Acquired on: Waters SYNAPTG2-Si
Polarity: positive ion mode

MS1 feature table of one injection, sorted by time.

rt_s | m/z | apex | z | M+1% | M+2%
682 | 441.268 | 2.3e3 | - | - | -
682 | 368.244 | 2.1e3 | - | - | -
682 | 369.152 | 1.7e3 | - | - | -
682 | 392.234 | 1.5e3 | - | - | -
682 | 379.175 | 1.5e3 | - | - | -
682 | 151.075 | 1.4e3 | - | - | -
682 | 233.154 | 1.4e3 | - | - | -
683 | 341.244 | 3.4e3 | - | - | -
683 | 342.265 | 3.3e3 | - | - | -
683 | 313.163 | 3.1e3 | - | - | -
683 | 299.185 | 3.0e3 | - | - | -
683 | 441.307 | 2.7e3 | - | - | -
683 | 397.217 | 2.6e3 | - | - | -
683 | 487.250 | 2.3e3 | - | - | -
683 | 427.191 | 2.2e3 | - | - | -
683 | 383.350 | 1.9e3 | - | - | -
683 | 331.173 | 1.8e3 | - | - | -
683 | 549.286 | 1.8e3 | - | - | -
683 | 275.163 | 1.6e3 | - | - | -
683 | 477.393 | 1.3e3 | - | - | -
684 | 593.600 | 4.8e3 | 1 | 38 | -
684 | 471.259 | 2.1e3 | - | - | -
684 | 289.161 | 1.9e3 | - | - | -
684 | 317.201 | 1.8e3 | - | - | -
684 | 410.239 | 1.7e3 | - | - | -
684 | 393.217 | 1.5e3 | - | - | -
684 | 207.175 | 1.3e3 | - | - | -
685 | 355.320 | 6.1e3 | - | - | -
685 | 415.231 | 2.6e3 | - | - | -
685 | 399.239 | 2.3e3 | - | - | -
685 | 421.335 | 2.0e3 | - | - | -
685 | 301.208 | 1.9e3 | - | - | -
685 | 579.287 | 1.9e3 | - | - | -
685 | 335.187 | 1.8e3 | - | - | -
685 | 484.282 | 1.8e3 | - | - | -
685 | 343.209 | 1.7e3 | - | - | -
685 | 455.264 | 1.6e3 | - | - | -
685 | 97.064 | 1.5e3 | - | - | -
685 | 563.258 | 1.5e3 | - | - | -
685 | 420.259 | 1.4e3 | - | - | -
685 | 461.186 | 1.3e3 | - | - | -
685 | 514.287 | 1.2e3 | - | - | -
686 | 327.291 | 1.9e3 | - | - | -
687 | 395.211 | 2.8e3 | - | - | -
687 | 389.160 | 2.5e3 | - | - | -
687 | 281.208 | 2.1e3 | - | - | -
688 | 225.111 | 3.7e3 | - | - | -
688 | 489.231 | 2.8e3 | - | - | -
688 | 367.313 | 2.1e3 | - | - | -
688 | 313.234 | 1.8e3 | - | - | -
688 | 423.246 | 1.7e3 | - | - | -
689 | 353.198 | 3.6e3 | - | - | -
689 | 387.185 | 2.2e3 | - | - | -
689 | 497.276 | 2.0e3 | - | - | -
689 | 435.346 | 1.9e3 | - | - | -
689 | 529.263 | 1.8e3 | - | - | -
689 | 321.203 | 1.6e3 | - | - | -
689 | 343.256 | 1.6e3 | - | - | -
689 | 317.163 | 1.5e3 | - | - | -
689 | 107.085 | 1.5e3 | - | - | -
690 | 337.207 | 2.6e3 | - | - | -
690 | 339.214 | 2.6e3 | - | - | -
690 | 173.080 | 2.6e3 | - | - | -
690 | 413.363 | 2.3e3 | - | - | -
690 | 301.206 | 2.2e3 | - | - | -
690 | 355.211 | 2.1e3 | - | - | -
690 | 484.274 | 1.9e3 | - | - | -
690 | 379.213 | 1.6e3 | - | - | -
690 | 313.130 | 1.4e3 | - | - | -
690 | 257.210 | 1.4e3 | - | - | -
690 | 505.213 | 1.3e3 | - | - | -
691 | 485.274 | 2.0e3 | - | - | -
691 | 432.277 | 1.6e3 | - | - | -
691 | 379.245 | 1.6e3 | - | - | -
691 | 563.268 | 1.6e3 | - | - | -
691 | 257.139 | 1.5e3 | - | - | -
691 | 131.084 | 1.4e3 | - | - | -
693 | 239.132 | 3.3e3 | - | - | -
693 | 411.240 | 2.6e3 | - | - | -
693 | 503.247 | 2.5e3 | - | - | -
693 | 341.199 | 2.4e3 | - | - | -
693 | 439.228 | 2.3e3 | - | - | -
693 | 390.246 | 1.4e3 | - | - | -
694 | 449.361 | 4.7e3 | - | - | -
694 | 467.412 | 3.5e3 | - | - | -
694 | 265.141 | 3.4e3 | - | - | -
694 | 425.220 | 3.1e3 | - | - | -
694 | 323.221 | 2.6e3 | - | - | -
694 | 301.164 | 2.1e3 | - | - | -
694 | 423.310 | 2.0e3 | - | - | -
694 | 253.110 | 1.9e3 | - | - | -
694 | 396.258 | 1.8e3 | - | - | -
694 | 465.331 | 1.7e3 | - | - | -
694 | 315.123 | 1.6e3 | - | - | -
694 | 301.104 | 1.5e3 | - | - | -
695 | 267.164 | 3.7e3 | - | - | -
695 | 443.218 | 2.4e3 | - | - | -
695 | 469.243 | 1.9e3 | - | - | -
695 | 483.375 | 1.8e3 | - | - | -
696 | 383.209 | 4.0e3 | - | - | -
696 | 341.240 | 3.6e3 | - | - | -
696 | 295.192 | 3.3e3 | - | - | -
696 | 309.172 | 3.0e3 | - | - | -
696 | 253.179 | 2.4e3 | - | - | -
696 | 427.195 | 2.1e3 | - | - | -
696 | 549.277 | 1.7e3 | - | - | -
697 | 369.187 | 4.3e3 | - | - | -
697 | 353.192 | 3.5e3 | - | - | -
697 | 251.167 | 2.7e3 | - | - | -
697 | 513.266 | 2.5e3 | - | - | -
697 | 499.290 | 1.7e3 | - | - | -
697 | 501.266 | 1.7e3 | - | - | -
697 | 316.211 | 1.5e3 | - | - | -
697 | 257.214 | 1.4e3 | - | - | -
697 | 529.384 | 1.4e3 | - | - | -
697 | 509.389 | 1.4e3 | - | - | -
698 | 441.266 | 3.0e3 | - | - | -
698 | 337.213 | 2.5e3 | - | - | -
698 | 211.131 | 2.0e3 | - | - | -
698 | 515.283 | 2.0e3 | - | - | -
698 | 431.175 | 2.0e3 | - | - | -
698 | 519.238 | 1.8e3 | - | - | -
698 | 515.248 | 1.7e3 | - | - | -
698 | 410.245 | 1.6e3 | - | - | -
698 | 507.404 | 1.5e3 | - | - | -
699 | 301.209 | 2.3e3 | - | - | -
699 | 497.268 | 2.1e3 | - | - | -
699 | 414.270 | 1.6e3 | - | - | -
699 | 375.195 | 1.6e3 | - | - | -
699 | 499.242 | 1.5e3 | - | - | -
699 | 251.047 | 1.5e3 | - | - | -
700 | 327.177 | 5.5e3 | - | - | -
700 | 415.229 | 2.7e3 | - | - | -
700 | 459.255 | 1.7e3 | - | - | -
700 | 466.270 | 1.5e3 | - | - | -
700 | 453.355 | 1.5e3 | - | - | -
701 | 284.332 | 5.9e3 | - | - | -
701 | 313.161 | 3.5e3 | - | - | -
701 | 339.143 | 3.4e3 | - | - | -
701 | 441.207 | 2.2e3 | - | - | -
701 | 307.156 | 2.1e3 | - | - | -
701 | 313.126 | 1.6e3 | - | - | -
701 | 409.295 | 1.6e3 | - | - | -
701 | 428.251 | 1.4e3 | - | - | -
701 | 257.141 | 1.3e3 | - | - | -
702 | 411.257 | 3.1e3 | - | - | -
702 | 351.179 | 2.5e3 | - | - | -
702 | 558.317 | 1.3e3 | - | - | -
703 | 369.146 | 2.1e3 | - | - | -
703 | 483.263 | 1.9e3 | - | - | -
703 | 315.137 | 1.6e3 | - | - | -
703 | 457.278 | 1.5e3 | - | - | -
704 | 383.217 | 3.9e3 | - | - | -
704 | 499.255 | 2.1e3 | - | - | -
704 | 425.255 | 2.1e3 | - | - | -
704 | 579.292 | 1.9e3 | - | - | -
704 | 485.232 | 1.8e3 | - | - | -
704 | 336.208 | 1.4e3 | - | - | -
704 | 501.274 | 1.3e3 | - | - | -
705 | 563.255 | 1.7e3 | - | - | -
705 | 453.430 | 1.6e3 | - | - | -
705 | 549.285 | 1.6e3 | - | - | -
705 | 423.242 | 1.5e3 | - | - | -
706 | 369.190 | 3.6e3 | - | - | -
706 | 281.176 | 2.8e3 | - | - | -
706 | 335.224 | 2.3e3 | - | - | -
706 | 475.240 | 2.0e3 | - | - | -
706 | 317.157 | 1.7e3 | - | - | -
706 | 359.208 | 1.5e3 | - | - | -
706 | 414.431 | 1.4e3 | - | - | -
707 | 413.186 | 2.0e3 | - | - | -
707 | 484.280 | 1.9e3 | - | - | -
707 | 396.264 | 1.7e3 | - | - | -
707 | 297.202 | 1.7e3 | - | - | -
707 | 331.178 | 1.6e3 | - | - | -
707 | 563.302 | 1.4e3 | - | - | -
707 | 577.285 | 1.3e3 | - | - | -
708 | 441.246 | 3.2e3 | - | - | -
708 | 419.319 | 3.1e3 | - | - | -
708 | 289.155 | 1.9e3 | - | - | -
708 | 121.064 | 1.3e3 | - | - | -
709 | 489.227 | 2.7e3 | - | - | -
709 | 299.183 | 2.3e3 | - | - | -
709 | 313.108 | 1.8e3 | - | - | -
709 | 498.290 | 1.6e3 | - | - | -
709 | 409.328 | 1.5e3 | - | - | -
710 | 239.130 | 3.0e3 | - | - | -
710 | 329.197 | 1.2e3 | - | - | -
711 | 349.189 | 2.2e3 | - | - | -
711 | 459.339 | 1.3e3 | - | - | -
712 | 383.207 | 4.1e3 | - | - | -
712 | 341.247 | 3.2e3 | - | - | -
712 | 487.245 | 2.4e3 | - | - | -
712 | 286.245 | 1.8e3 | - | - | -
712 | 379.211 | 1.6e3 | - | - | -
712 | 455.411 | 1.5e3 | - | - | -
712 | 545.276 | 1.4e3 | - | - | -
713 | 301.107 | 2.1e3 | - | - | -
713 | 442.262 | 1.7e3 | - | - | -
713 | 98.984 | 1.7e3 | - | - | -
713 | 263.127 | 1.5e3 | - | - | -
713 | 545.300 | 1.3e3 | - | - | -
714 | 339.146 | 3.1e3 | - | - | -
714 | 337.208 | 2.5e3 | - | - | -
